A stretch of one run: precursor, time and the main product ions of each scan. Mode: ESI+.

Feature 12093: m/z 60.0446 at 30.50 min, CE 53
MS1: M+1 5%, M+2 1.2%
60.0449;10000
58.3033;127

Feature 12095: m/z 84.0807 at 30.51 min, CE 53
56.0501;10000
84.0812;6869

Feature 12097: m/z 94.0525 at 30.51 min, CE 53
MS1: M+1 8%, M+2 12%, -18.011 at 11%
54.0342;10000
86.8585;8643
68.0258;6494

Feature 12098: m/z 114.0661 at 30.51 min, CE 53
96.1004;10000
95.2618;9197
114.0662;8600
50.7156;7708
53.7959;7624

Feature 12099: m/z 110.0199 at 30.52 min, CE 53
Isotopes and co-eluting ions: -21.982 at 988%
91.9520;10000
52.3906;9004
58.2724;8828
75.7375;8174
79.6521;7759
53.9224;7695

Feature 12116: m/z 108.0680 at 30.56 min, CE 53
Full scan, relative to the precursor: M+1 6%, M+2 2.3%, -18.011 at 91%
89.6034;10000
75.4892;9258
80.8043;8999

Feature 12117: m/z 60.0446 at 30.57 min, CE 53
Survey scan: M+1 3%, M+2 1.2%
57.3242;10000

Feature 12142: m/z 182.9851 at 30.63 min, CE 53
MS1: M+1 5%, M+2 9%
91.9510;10000
180.5691;6982
176.6622;5923
179.8988;5723
159.4470;5708
61.4391;5479
55.9765;5342
67.2027;4851

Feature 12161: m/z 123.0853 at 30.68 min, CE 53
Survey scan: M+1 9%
123.0858;10000
95.0686;1088
91.9492;897
54.9430;853

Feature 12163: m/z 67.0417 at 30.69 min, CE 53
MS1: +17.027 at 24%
58.6639;10000

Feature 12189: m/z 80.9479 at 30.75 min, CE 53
54.0344;10000
53.9979;1571
72.9132;460

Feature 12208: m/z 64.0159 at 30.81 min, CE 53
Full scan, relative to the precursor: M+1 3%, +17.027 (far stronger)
58.5697;10000
56.4817;9312
52.6243;8647
58.9706;8242
59.1435;8120
52.6545;8020
61.9714;7826
53.4464;7765
59.9586;7720
51.7425;7654

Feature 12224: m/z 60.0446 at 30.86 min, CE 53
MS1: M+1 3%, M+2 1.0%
60.0449;10000
60.0813;2405
60.0561;1364

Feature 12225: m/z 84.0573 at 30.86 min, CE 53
56.0500;10000
51.9102;5411

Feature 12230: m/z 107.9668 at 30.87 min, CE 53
91.9515;10000
71.9085;6709
60.6333;5366
58.3790;4810

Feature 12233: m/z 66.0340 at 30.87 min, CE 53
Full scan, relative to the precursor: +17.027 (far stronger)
66.0343;10000
64.7478;679

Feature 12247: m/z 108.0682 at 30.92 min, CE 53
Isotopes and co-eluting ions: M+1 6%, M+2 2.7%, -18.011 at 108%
66.5754;10000
80.5211;9019
66.1222;8262
71.4491;7686

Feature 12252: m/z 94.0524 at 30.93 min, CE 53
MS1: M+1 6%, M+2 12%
54.0342;10000
84.9382;8965

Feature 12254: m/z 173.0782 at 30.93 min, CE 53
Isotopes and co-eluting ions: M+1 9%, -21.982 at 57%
91.9509;10000
154.9222;4670
140.0941;4624
86.0968;4514

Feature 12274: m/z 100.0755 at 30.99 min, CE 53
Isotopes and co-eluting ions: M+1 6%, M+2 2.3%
60.0449;10000

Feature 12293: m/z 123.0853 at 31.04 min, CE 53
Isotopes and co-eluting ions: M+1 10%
123.0859;10000
80.0503;861
68.0577;849
57.9804;683

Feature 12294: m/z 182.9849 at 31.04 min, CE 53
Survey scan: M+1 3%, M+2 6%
59.9306;10000
69.4662;9937
102.4099;9414
77.8301;9302
61.7541;9282
122.6327;9214

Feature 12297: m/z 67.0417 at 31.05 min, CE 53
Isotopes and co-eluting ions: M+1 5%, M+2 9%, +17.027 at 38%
62.1528;10000
52.4839;9600

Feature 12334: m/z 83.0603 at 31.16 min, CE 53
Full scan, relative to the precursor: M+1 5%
56.0499;10000

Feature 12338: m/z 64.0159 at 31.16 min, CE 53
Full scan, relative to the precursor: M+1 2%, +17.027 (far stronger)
56.1907;10000

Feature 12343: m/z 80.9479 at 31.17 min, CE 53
54.0344;10000
53.9980;1603
72.9304;732

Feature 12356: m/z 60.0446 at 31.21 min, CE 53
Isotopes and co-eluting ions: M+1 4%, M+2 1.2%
60.0449;10000
50.4805;124

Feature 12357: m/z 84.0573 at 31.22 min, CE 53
56.0499;10000
65.9237;3144

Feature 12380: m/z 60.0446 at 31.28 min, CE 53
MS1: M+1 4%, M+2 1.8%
59.6160;10000

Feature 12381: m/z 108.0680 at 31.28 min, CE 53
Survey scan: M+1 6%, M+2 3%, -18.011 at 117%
75.7907;10000
74.9861;9048
82.4556;8833
71.1331;8164
51.6592;7847
57.1082;7812
68.6236;7256

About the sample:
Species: Rattus norvegicus
Instrument: Thermo Q Exactive Orbitrap
Sample: treatment: fluoxetine; dose: 15 mg/kg/day; time: 3 weeks treatment; health: chronic social isolation (depression model); material: serum; group: Chronic social isolation
Data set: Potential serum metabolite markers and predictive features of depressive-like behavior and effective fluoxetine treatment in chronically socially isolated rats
